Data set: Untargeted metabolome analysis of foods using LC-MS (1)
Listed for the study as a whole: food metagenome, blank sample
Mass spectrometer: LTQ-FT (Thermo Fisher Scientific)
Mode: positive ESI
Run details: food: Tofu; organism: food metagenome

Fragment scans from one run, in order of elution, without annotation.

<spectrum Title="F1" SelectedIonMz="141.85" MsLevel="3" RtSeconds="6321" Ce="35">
<masses>97.7902 113.9188</masses>
<heights>100 7</heights>
</spectrum>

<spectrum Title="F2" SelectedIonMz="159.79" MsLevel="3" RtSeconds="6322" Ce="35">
<masses>145.5284</masses>
<heights>100</heights>
</spectrum>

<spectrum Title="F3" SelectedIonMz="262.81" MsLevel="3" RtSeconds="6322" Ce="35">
<masses>172.7828 174.9103 190.8322 208.9075 216.9686 218.8580 222.0033 234.9487 236.8467</masses>
<heights>94 100 31 2 3 47 3 2 4</heights>
</spectrum>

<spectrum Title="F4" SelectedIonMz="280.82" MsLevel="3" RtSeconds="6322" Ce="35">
<masses>245.0392 262.9712</masses>
<heights>1 100</heights>
</spectrum>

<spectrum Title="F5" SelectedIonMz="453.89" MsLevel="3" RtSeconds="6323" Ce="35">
<masses>363.8998 379.7377 408.8748 410.0314 425.5963</masses>
<heights>100 4 27 1 2</heights>
</spectrum>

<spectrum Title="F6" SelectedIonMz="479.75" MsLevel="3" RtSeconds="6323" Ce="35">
<masses>389.8037 407.5376 418.4021 424.8885 433.7647 434.8264 435.8465 451.4853 452.4518 464.8768</masses>
<heights>100 25 1 1 2 56 42 11 8 2</heights>
</spectrum>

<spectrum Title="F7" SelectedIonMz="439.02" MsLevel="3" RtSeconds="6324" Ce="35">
<masses>211.0355 379.0757 396.7495</masses>
<heights>1 100 1</heights>
</spectrum>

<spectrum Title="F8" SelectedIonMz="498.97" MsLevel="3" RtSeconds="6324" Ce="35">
<masses>306.1784 336.9767 379.4620 397.1298 439.1180 480.2820</masses>
<heights>3 4 3 53 100 1</heights>
</spectrum>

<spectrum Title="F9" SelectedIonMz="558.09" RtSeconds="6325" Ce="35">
<masses>396.0383 397.1137 438.9880 469.0806 498.9698 521.7335 534.7822 537.3011 540.0008 544.4018</masses>
<heights>7 13 100 2 48 6 1 3 2 3</heights>
</spectrum>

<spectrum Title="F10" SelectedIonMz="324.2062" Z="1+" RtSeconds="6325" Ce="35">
<masses>212.1268 268.1346</masses>
<heights>2 100</heights>
</spectrum>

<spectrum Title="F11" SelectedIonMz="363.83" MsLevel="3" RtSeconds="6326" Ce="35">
<masses>273.8916 291.9098 318.8858 319.9067 336.9796</masses>
<heights>2 4 99 100 1</heights>
</spectrum>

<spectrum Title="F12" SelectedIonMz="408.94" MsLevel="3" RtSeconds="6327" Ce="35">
<masses>274.9713 318.8912</masses>
<heights>1 100</heights>
</spectrum>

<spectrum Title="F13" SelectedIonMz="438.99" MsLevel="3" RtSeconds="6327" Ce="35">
<masses>336.7295 349.1486 373.0595 379.1030 396.7430</masses>
<heights>2 1 3 100 1</heights>
</spectrum>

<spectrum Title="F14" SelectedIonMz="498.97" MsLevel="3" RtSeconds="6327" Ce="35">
<masses>336.9639 379.2419 397.0263 439.0111</masses>
<heights>4 8 52 100</heights>
</spectrum>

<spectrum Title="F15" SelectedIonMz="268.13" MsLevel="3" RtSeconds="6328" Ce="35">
<masses>184.1452 212.0186 252.1609</masses>
<heights>1 100 6</heights>
</spectrum>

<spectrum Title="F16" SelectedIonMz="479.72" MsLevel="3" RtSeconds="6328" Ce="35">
<masses>389.8241 407.5293 408.1565 434.8068 435.8382 450.6188 452.1902 462.0618 464.8460</masses>
<heights>100 16 2 48 26 1 2 1 3</heights>
</spectrum>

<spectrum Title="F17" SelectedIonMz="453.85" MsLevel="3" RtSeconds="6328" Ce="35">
<masses>318.8436 319.9180 363.8627 365.7312 379.9592 381.2154 407.6717 408.9771</masses>
<heights>2 5 100 2 11 2 2 30</heights>
</spectrum>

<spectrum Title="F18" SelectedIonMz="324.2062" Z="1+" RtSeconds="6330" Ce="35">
<masses>212.0418 268.1711 312.8047</masses>
<heights>3 100 1</heights>
</spectrum>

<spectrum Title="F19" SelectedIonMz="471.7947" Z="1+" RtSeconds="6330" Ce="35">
<masses>425.9483 430.0368 430.8269 431.7787 443.7534 451.1713 451.9849 453.8680 457.4345 458.2438</masses>
<heights>10 11 10 24 10 47 9 100 43 16</heights>
</spectrum>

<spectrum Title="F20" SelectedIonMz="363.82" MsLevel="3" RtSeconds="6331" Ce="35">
<masses>273.8683 291.7925 318.8357 319.8335 336.4371 337.3765</masses>
<heights>8 8 100 94 2 1</heights>
</spectrum>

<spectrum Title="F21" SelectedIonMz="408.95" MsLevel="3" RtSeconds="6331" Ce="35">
<masses>318.8210 336.2824</masses>
<heights>100 2</heights>
</spectrum>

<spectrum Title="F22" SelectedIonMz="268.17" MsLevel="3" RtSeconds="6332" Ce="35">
<masses>212.0524 252.2330</masses>
<heights>100 7</heights>
</spectrum>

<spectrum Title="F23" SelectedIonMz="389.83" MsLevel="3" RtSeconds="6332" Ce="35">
<masses>283.7439 284.8626 301.8828 342.4359 345.8669 346.8347 350.0064 361.8664 362.7542 363.7387</masses>
<heights>100 5 12 5 94 11 2 19 5 18</heights>
</spectrum>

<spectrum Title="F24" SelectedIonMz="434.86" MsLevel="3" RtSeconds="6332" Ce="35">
<masses>328.8199 344.8613 346.7878 362.8611 363.7762 389.7974 390.8626 391.7591 407.0958 408.7240</masses>
<heights>31 35 20 100 7 75 70 8 17 7</heights>
</spectrum>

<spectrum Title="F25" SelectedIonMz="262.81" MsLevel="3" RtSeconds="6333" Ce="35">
<masses>172.7862 174.7678 190.8593 216.9149 218.8276 235.0936 236.7031 244.7959</masses>
<heights>100 97 23 1 39 2 3 6</heights>
</spectrum>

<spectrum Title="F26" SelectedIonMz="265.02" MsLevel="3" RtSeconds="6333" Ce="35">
<masses>248.9987 251.1111</masses>
<heights>100 1</heights>
</spectrum>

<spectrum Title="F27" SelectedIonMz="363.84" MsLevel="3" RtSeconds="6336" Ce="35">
<masses>273.7940 291.8505 318.8555 319.9135 336.4614 337.6324</masses>
<heights>6 6 100 94 1 1</heights>
</spectrum>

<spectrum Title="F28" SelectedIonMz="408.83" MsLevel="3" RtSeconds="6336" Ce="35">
<masses>318.9475 336.5944 363.8394</masses>
<heights>100 2 2</heights>
</spectrum>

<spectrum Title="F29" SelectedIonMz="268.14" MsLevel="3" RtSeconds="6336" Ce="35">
<masses>212.0522 252.1793</masses>
<heights>100 7</heights>
</spectrum>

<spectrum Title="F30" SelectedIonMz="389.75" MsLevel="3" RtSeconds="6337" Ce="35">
<masses>283.7779 284.8445 301.8180 335.8417 345.8856 346.9757 361.8665 363.7523 379.8854 381.4772</masses>
<heights>61 4 28 1 100 5 3 11 1 2</heights>
</spectrum>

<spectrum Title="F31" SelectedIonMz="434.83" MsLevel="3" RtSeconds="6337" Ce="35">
<masses>328.6764 344.9462 346.8594 362.8723 363.7846 389.8066 390.8155 406.7666 407.9070 425.4436</masses>
<heights>32 17 29 63 16 87 100 12 13 6</heights>
</spectrum>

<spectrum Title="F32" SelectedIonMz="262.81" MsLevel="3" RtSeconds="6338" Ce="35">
<masses>172.8208 174.9080 190.8210 218.8999 232.8139 236.8325 244.7447 247.9653</masses>
<heights>90 100 21 45 4 2 3 1</heights>
</spectrum>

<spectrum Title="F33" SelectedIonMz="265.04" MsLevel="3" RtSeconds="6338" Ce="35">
<masses>249.0771 250.8794</masses>
<heights>100 1</heights>
</spectrum>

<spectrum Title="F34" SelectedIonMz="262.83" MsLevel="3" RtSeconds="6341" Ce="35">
<masses>172.8399 174.8473 190.7735 208.9476 218.8693 236.8079 244.9418</masses>
<heights>100 98 33 2 39 3 4</heights>
</spectrum>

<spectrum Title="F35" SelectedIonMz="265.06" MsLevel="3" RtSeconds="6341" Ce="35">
<masses>79.3891 249.0860 251.1984 256.4308</masses>
<heights>1 100 2 5</heights>
</spectrum>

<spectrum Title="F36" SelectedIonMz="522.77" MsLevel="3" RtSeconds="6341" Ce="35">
<masses>215.9342 416.7739 434.6149 478.7228 479.7509 492.1759 496.3286 497.5294</masses>
<heights>1 12 2 100 7 1 20 3</heights>
</spectrum>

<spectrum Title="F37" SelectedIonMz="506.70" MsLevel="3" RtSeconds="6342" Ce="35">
<masses>400.7033 401.7089 416.8821 418.0318 418.8170 462.7574 463.7649 478.7718 480.0915 480.7530</masses>
<heights>31 4 8 9 4 100 13 4 8 28</heights>
</spectrum>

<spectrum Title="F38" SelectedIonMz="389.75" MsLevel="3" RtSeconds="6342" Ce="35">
<masses>283.7540 284.7221 301.8643 315.5449 319.8791 345.8416 346.8473 361.8257 363.3550 363.9577</masses>
<heights>80 1 21 3 1 100 3 10 11 9</heights>
</spectrum>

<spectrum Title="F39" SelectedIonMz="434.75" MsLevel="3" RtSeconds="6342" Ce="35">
<masses>328.8714 344.9229 346.9193 362.8179 364.0198 389.8816 390.9016 391.8091 406.9400 407.7221</masses>
<heights>36 25 27 100 8 79 78 9 10 19</heights>
</spectrum>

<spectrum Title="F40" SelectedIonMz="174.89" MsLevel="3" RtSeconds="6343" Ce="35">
<masses>80.8847 128.9438 144.9723 156.7459 172.8539</masses>
<heights>13 23 18 33 100</heights>
</spectrum>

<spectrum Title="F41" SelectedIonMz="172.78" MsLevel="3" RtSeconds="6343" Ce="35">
<masses>128.7718</masses>
<heights>100</heights>
</spectrum>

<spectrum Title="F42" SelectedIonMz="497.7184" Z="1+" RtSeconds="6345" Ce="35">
<masses>407.7664 436.9843 453.7874 456.6784 460.3574 470.2728 477.3338 479.6800 486.9595 488.1889</masses>
<heights>27 13 15 17 26 21 24 100 22 21</heights>
</spectrum>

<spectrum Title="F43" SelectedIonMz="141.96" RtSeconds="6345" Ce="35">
<masses>97.9031 113.8889</masses>
<heights>100 5</heights>
</spectrum>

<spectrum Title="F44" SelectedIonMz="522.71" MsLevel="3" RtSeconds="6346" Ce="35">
<masses>390.0942 416.7020 450.2679 478.7343 479.9438 495.6509 496.6581 497.5187</masses>
<heights>2 19 3 100 9 2 19 2</heights>
</spectrum>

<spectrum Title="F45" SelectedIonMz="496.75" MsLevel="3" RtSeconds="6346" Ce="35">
<masses>406.8733 422.8648 424.7336 440.6216 441.8467 452.6889 468.7089</masses>
<heights>83 100 14 19 4 47 66</heights>
</spectrum>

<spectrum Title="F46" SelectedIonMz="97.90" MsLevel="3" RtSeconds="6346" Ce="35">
<masses>56.9268</masses>
<heights>100</heights>
</spectrum>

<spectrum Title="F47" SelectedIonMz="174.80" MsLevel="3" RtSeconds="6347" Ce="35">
<masses>128.8951 154.4340 156.8896</masses>
<heights>100 28 24</heights>
</spectrum>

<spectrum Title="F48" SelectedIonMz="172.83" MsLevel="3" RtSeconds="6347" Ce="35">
<masses>128.8609 144.9809</masses>
<heights>100 17</heights>
</spectrum>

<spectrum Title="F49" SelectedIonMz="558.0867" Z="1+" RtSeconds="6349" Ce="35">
<masses>305.9216 322.0455 397.1880 435.9217 438.4984 439.1484 499.0367 520.7595 521.7610 548.6163</masses>
<heights>4 6 22 4 5 100 86 10 12 5</heights>
</spectrum>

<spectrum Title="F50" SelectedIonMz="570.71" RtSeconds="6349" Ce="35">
<masses>387.3888 468.8243 480.7934 481.8122 496.7937 513.4877 533.3161 552.7766 556.0353 557.0103</masses>
<heights>2 3 49 4 100 5 3 6 5 8</heights>
</spectrum>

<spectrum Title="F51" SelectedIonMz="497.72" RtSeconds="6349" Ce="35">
<masses>396.1519 425.8518 435.7099 440.0674 453.3932 454.8336 460.2168 479.8881 483.5670 485.9586</masses>
<heights>57 41 53 41 34 33 59 100 49 68</heights>
</spectrum>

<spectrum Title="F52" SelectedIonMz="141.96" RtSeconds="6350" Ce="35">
<masses>97.8037 113.8949</masses>
<heights>100 5</heights>
</spectrum>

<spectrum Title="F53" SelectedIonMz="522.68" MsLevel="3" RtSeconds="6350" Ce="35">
<masses>416.7690 422.6882 432.4974 434.7701 478.7201 479.8845 495.9359 496.5588</masses>
<heights>11 1 2 4 100 1 7 15</heights>
</spectrum>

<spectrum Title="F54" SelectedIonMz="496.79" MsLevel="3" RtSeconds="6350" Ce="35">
<masses>219.8806 390.8807 406.7795 422.8607 424.8018 440.7900 447.7426 452.8667 468.7455</masses>
<heights>1 2 100 72 1 21 2 41 74</heights>
</spectrum>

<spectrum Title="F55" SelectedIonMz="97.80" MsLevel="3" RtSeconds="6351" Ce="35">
<masses>56.8251</masses>
<heights>100</heights>
</spectrum>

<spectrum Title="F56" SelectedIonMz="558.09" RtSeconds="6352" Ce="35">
<masses>396.0130 397.1229 439.1274 468.3692 497.9919 499.0701 507.8105 539.9770 543.2939 544.8472</masses>
<heights>9 10 100 5 6 38 4 7 4 5</heights>
</spectrum>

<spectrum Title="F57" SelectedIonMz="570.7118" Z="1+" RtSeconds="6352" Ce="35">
<masses>480.7872 496.7941 533.3211 534.0974 537.5605 541.6412 547.9003 550.9510 552.8345 555.9835</masses>
<heights>40 100 3 3 3 4 3 2 2 6</heights>
</spectrum>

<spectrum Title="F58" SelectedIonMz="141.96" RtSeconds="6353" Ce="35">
<masses>97.8027 113.9048</masses>
<heights>100 5</heights>
</spectrum>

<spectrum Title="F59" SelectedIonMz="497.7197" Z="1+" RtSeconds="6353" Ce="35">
<masses>363.8518 441.9247 446.4840 459.8606 469.2193 477.4734 479.8105 481.4414 485.7191 489.1441</masses>
<heights>49 64 46 80 50 72 100 98 48 47</heights>
</spectrum>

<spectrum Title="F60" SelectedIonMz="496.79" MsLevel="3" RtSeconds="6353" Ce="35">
<masses>171.3704 390.8849 406.8138 422.8255 424.8430 440.7876 452.8127 466.7467 468.6883 469.4445</masses>
<heights>2 10 100 67 24 24 19 3 42 4</heights>
</spectrum>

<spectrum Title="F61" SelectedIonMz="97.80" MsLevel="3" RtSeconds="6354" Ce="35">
<masses>56.8332 70.6228</masses>
<heights>100 27</heights>
</spectrum>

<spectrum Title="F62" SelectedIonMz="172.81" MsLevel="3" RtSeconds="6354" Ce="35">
<masses>128.7225</masses>
<heights>100</heights>
</spectrum>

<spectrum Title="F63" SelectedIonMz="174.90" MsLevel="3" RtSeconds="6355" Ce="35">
<masses>128.7502 144.8037 147.8142 172.8553</masses>
<heights>100 17 47 60</heights>
</spectrum>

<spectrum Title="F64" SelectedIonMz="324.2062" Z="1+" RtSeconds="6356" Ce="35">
<masses>212.0809 268.1173 278.1341 296.0980 300.7753</masses>
<heights>2 100 2 2 1</heights>
</spectrum>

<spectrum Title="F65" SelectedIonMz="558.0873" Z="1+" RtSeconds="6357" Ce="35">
<masses>396.0140 397.1442 439.1161 499.0198 513.8441 521.6630 526.9219 533.9224 537.1788 539.8665</masses>
<heights>4 11 100 48 3 8 3 3 7 5</heights>
</spectrum>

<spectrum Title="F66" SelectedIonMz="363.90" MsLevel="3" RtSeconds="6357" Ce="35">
<masses>273.8228 291.8259 318.8314 319.8290 336.5758 337.5816</masses>
<heights>6 8 99 100 2 2</heights>
</spectrum>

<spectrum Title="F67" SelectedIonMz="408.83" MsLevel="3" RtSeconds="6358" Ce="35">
<masses>318.8372 336.4897 364.0393</masses>
<heights>100 3 1</heights>
</spectrum>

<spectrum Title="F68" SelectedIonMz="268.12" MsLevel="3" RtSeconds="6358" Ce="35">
<masses>212.0720 252.1924</masses>
<heights>100 7</heights>
</spectrum>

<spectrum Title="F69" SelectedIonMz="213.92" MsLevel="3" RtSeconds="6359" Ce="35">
<masses>113.6109 165.8504 172.8315 183.6474 186.0074 186.7165 190.9326 195.8578 202.0412</masses>
<heights>12 2 100 22 1 1 17 93 2</heights>
</spectrum>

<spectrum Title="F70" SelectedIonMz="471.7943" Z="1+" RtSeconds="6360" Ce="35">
<masses>403.9742 407.2025 429.9722 431.6832 434.4577 449.9580 450.9668 453.8977 457.3940 458.2992</masses>
<heights>8 16 23 24 15 35 28 100 29 13</heights>
</spectrum>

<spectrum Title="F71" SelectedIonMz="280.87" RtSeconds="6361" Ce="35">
<masses>240.7583 249.0584 253.1360 260.9009 262.8928 263.7542 265.0268 266.8461 269.2761 272.3235</masses>
<heights>1 5 2 5 100 2 89 4 2 3</heights>
</spectrum>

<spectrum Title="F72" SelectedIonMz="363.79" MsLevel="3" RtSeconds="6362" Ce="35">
<masses>273.9264 291.7906 318.8452 319.8245 336.7413</masses>
<heights>4 8 100 100 2</heights>
</spectrum>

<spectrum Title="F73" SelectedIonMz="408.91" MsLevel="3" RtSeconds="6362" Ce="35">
<masses>205.3452 318.9100 336.6415 364.0335 383.8242</masses>
<heights>1 100 1 1 1</heights>
</spectrum>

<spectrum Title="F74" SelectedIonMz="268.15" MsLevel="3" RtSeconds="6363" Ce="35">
<masses>183.5746 212.0824 252.2459</masses>
<heights>2 100 7</heights>
</spectrum>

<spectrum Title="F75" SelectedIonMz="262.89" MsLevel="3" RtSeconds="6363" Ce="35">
<masses>161.8688 172.7814 174.8641 190.7700 192.7604 218.8713 232.7204 236.7905</masses>
<heights>1 67 100 28 2 29 2 2</heights>
</spectrum>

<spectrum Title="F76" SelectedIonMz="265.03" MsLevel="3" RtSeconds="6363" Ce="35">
<masses>249.0505</masses>
<heights>100</heights>
</spectrum>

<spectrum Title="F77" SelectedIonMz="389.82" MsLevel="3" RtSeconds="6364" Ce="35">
<masses>283.7883 284.7880 301.8636 302.7581 315.9783 332.0287 345.7781 346.8013 361.8275 363.8011</masses>
<heights>99 6 32 4 4 1 100 12 13 24</heights>
</spectrum>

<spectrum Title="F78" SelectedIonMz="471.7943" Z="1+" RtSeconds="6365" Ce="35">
<masses>326.1637 381.2630 407.7016 431.8056 443.4653 451.6831 453.8633 457.1924 457.9625 459.0420</masses>
<heights>13 14 10 19 10 22 100 16 24 16</heights>
</spectrum>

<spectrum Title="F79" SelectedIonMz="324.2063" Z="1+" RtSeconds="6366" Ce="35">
<masses>212.0821 268.2290</masses>
<heights>3 100</heights>
</spectrum>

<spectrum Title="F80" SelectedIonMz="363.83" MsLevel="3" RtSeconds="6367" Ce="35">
<masses>273.7885 291.8140 318.8189 319.9165 320.8485 336.2289</masses>
<heights>6 10 100 99 2 2</heights>
</spectrum>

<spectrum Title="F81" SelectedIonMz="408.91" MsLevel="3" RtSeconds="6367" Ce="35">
<masses>318.8783</masses>
<heights>100</heights>
</spectrum>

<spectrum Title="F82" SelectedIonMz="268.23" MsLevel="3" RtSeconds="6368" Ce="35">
<masses>183.9864 212.0865 252.3450</masses>
<heights>2 100 3</heights>
</spectrum>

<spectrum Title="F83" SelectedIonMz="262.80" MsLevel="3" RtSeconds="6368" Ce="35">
<masses>172.8240 174.8813 190.8470 208.8230 218.9462 233.0686</masses>
<heights>92 100 40 2 23 3</heights>
</spectrum>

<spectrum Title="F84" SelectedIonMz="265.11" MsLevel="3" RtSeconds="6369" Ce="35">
<masses>249.0773</masses>
<heights>100</heights>
</spectrum>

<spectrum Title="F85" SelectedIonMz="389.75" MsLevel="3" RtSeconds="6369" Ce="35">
<masses>283.8441 301.7886 315.8522 319.8562 333.8120 345.8433 346.8491 361.9462 362.6406 363.7129</masses>
<heights>86 29 4 3 2 100 7 3 2 32</heights>
</spectrum>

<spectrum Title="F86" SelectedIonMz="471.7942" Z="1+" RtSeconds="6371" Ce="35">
<masses>286.8588 409.8263 431.8349 443.1183 448.2408 450.9326 452.1846 453.7635 455.1194 464.3928</masses>
<heights>10 14 25 10 19 16 16 100 11 12</heights>
</spectrum>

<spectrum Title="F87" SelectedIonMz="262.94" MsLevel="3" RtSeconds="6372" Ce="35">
<masses>172.8688 174.8768 190.8274 208.6906 213.8832 217.8852 218.8256 244.7588 248.8430</masses>
<heights>100 75 19 1 1 2 24 4 1</heights>
</spectrum>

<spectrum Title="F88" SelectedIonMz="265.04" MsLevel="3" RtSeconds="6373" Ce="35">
<masses>248.9878 251.2666</masses>
<heights>100 3</heights>
</spectrum>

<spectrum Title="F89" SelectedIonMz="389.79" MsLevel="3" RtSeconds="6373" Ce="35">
<masses>283.7621 301.7360 315.7121 331.7841 345.8348 346.8010 361.8612 362.7049 363.8113 365.9189</masses>
<heights>72 15 6 3 100 3 4 2 16 2</heights>
</spectrum>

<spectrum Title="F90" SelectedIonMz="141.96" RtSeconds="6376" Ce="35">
<masses>97.9089 113.8743</masses>
<heights>100 5</heights>
</spectrum>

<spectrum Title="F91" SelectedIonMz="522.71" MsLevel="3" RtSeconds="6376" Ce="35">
<masses>323.2162 416.7266 417.7772 432.8101 434.9578 478.7988 479.8373 495.8943 496.5424</masses>
<heights>4 8 2 2 1 100 1 4 8</heights>
</spectrum>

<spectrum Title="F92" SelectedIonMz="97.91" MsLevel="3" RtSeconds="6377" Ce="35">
<masses>56.6353</masses>
<heights>100</heights>
</spectrum>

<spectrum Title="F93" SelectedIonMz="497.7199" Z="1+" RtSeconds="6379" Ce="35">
<masses>365.1220 460.1053 461.4139 464.9603 474.1064 475.9007 477.1176 479.8905 482.9839 484.2337</masses>
<heights>24 100 40 19 24 29 21 83 49 27</heights>
</spectrum>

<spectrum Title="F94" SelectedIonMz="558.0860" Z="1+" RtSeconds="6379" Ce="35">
<masses>396.0591 397.1550 434.9541 439.2403 484.8447 499.0180 513.0257 529.4453 530.6148 531.7936</masses>
<heights>8 26 13 100 23 77 8 12 25 20</heights>
</spectrum>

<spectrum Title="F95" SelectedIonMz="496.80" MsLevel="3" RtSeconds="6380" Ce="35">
<masses>183.7639 197.8317 406.8271 422.8679 424.8351 440.7621 452.7434 468.7212 469.8272 486.1275</masses>
<heights>5 5 90 100 25 27 16 66 5 4</heights>
</spectrum>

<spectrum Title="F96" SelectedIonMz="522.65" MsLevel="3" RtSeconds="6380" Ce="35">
<masses>416.7479 433.0672 435.1761 478.8004 479.8795 496.4648 507.6334</masses>
<heights>6 1 2 100 8 20 1</heights>
</spectrum>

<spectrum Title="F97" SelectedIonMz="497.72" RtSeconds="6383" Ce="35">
<masses>407.7339 423.4469 437.0390 461.3937 469.8192 474.8298 476.3188 477.8225 479.7849 483.3691</masses>
<heights>64 52 74 60 64 35 49 26 100 33</heights>
</spectrum>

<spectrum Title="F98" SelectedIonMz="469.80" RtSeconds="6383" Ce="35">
<masses>356.7834 389.4753 411.2549 414.2423 425.7014 429.4001 441.6957 451.7267 455.8190 460.3405</masses>
<heights>16 54 58 46 27 14 100 33 57 42</heights>
</spectrum>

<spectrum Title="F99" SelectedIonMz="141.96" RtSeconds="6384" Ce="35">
<masses>97.7999 113.8954</masses>
<heights>100 6</heights>
</spectrum>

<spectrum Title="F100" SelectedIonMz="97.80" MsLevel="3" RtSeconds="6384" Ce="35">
<masses>56.8450</masses>
<heights>100</heights>
</spectrum>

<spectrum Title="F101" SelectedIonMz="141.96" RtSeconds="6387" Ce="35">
<masses>97.8952 113.8805</masses>
<heights>100 5</heights>
</spectrum>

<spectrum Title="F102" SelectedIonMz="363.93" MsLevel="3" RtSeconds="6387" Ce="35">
<masses>273.7953 291.8176 318.8417 319.9052 336.2910 337.3475</masses>
<heights>5 9 100 90 2 2</heights>
</spectrum>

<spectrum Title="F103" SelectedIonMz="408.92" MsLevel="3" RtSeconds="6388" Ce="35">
<masses>318.8410 336.2823</masses>
<heights>100 5</heights>
</spectrum>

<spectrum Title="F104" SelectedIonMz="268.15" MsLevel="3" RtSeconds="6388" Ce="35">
<masses>184.1465 195.8495 212.1343 252.2221</masses>
<heights>1 1 100 5</heights>
</spectrum>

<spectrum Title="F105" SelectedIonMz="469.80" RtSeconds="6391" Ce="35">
<masses>334.8795 410.3222 424.1302 433.6826 446.7535 447.4266 450.3994 451.8256 456.0453 457.2210</masses>
<heights>24 19 100 24 27 28 59 51 50 66</heights>
</spectrum>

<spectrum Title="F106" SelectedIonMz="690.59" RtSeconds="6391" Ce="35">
<masses>600.9384 616.7272 635.8363 645.2488 646.0522 653.0966 654.1426 667.2693 670.4946 679.4581</masses>
<heights>27 14 34 17 62 15 47 25 100 62</heights>
</spectrum>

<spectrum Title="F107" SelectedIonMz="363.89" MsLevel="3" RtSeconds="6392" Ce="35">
<masses>273.9199 291.7699 318.8270 319.9191 336.6621</masses>
<heights>8 6 100 91 2</heights>
</spectrum>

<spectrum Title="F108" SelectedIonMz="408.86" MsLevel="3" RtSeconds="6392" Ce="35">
<masses>274.8645 316.8812 318.8719 335.5873 336.2238 345.1967 364.0746</masses>
<heights>2 3 100 2 2 1 3</heights>
</spectrum>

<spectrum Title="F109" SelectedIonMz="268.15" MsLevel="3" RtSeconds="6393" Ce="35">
<masses>134.1836 184.1045 212.0754 252.2179</masses>
<heights>1 3 100 2</heights>
</spectrum>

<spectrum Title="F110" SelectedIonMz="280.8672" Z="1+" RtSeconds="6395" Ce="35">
<masses>189.2326 213.8951 246.9861 253.0607 260.9558 262.9127 265.0537 266.9099 272.1455</masses>
<heights>2 1 1 2 3 100 90 2 6</heights>
</spectrum>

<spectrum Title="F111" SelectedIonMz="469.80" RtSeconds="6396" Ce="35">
<masses>131.8717 379.8427 389.9054 411.2544 423.9040 442.3192 448.3341 452.0759 455.8313 456.4706</masses>
<heights>47 40 50 53 49 75 72 100 53 61</heights>
</spectrum>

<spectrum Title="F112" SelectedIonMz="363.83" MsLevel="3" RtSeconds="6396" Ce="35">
<masses>273.7726 291.7766 302.5642 318.8441 319.8053 320.9037 336.8252</masses>
<heights>7 8 1 100 98 2 2</heights>
</spectrum>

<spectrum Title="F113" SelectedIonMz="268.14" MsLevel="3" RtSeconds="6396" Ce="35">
<masses>162.0076 193.1427 212.0343 224.1066 252.2540</masses>
<heights>1 1 100 2 9</heights>
</spectrum>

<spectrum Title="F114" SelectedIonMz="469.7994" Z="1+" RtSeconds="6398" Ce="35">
<masses>417.8330 426.1750 430.7110 434.2239 442.4752 453.8440 456.8010 457.7427 458.3605 463.5457</masses>
<heights>20 16 18 33 28 100 25 27 52 17</heights>
</spectrum>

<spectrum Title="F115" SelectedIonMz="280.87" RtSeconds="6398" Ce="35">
<masses>176.8268 248.8040 262.9337 265.0458 265.9050 267.2823 272.2634</masses>
<heights>3 2 100 77 1 3 5</heights>
</spectrum>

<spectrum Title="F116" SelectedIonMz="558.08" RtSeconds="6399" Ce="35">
<masses>310.6606 397.0179 437.4678 439.0529 469.0411 485.5482 499.0273 510.7611 539.2278 543.2189</masses>
<heights>8 23 5 100 7 4 46 12 20 25</heights>
</spectrum>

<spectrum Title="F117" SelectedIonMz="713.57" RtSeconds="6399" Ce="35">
<masses>566.6865 567.8218 595.6695 598.2631 623.6284 638.5644 639.5501 647.0004 698.6292 705.4772</masses>
<heights>4 4 9 4 100 2 77 3 4 12</heights>
</spectrum>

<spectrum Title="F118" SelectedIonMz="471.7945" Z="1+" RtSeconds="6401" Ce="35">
<masses>382.4339 430.3992 434.9487 436.9888 453.6924 457.3376 458.3548 460.5229 464.3139 466.0602</masses>
<heights>33 29 52 20 81 100 23 67 27 29</heights>
</spectrum>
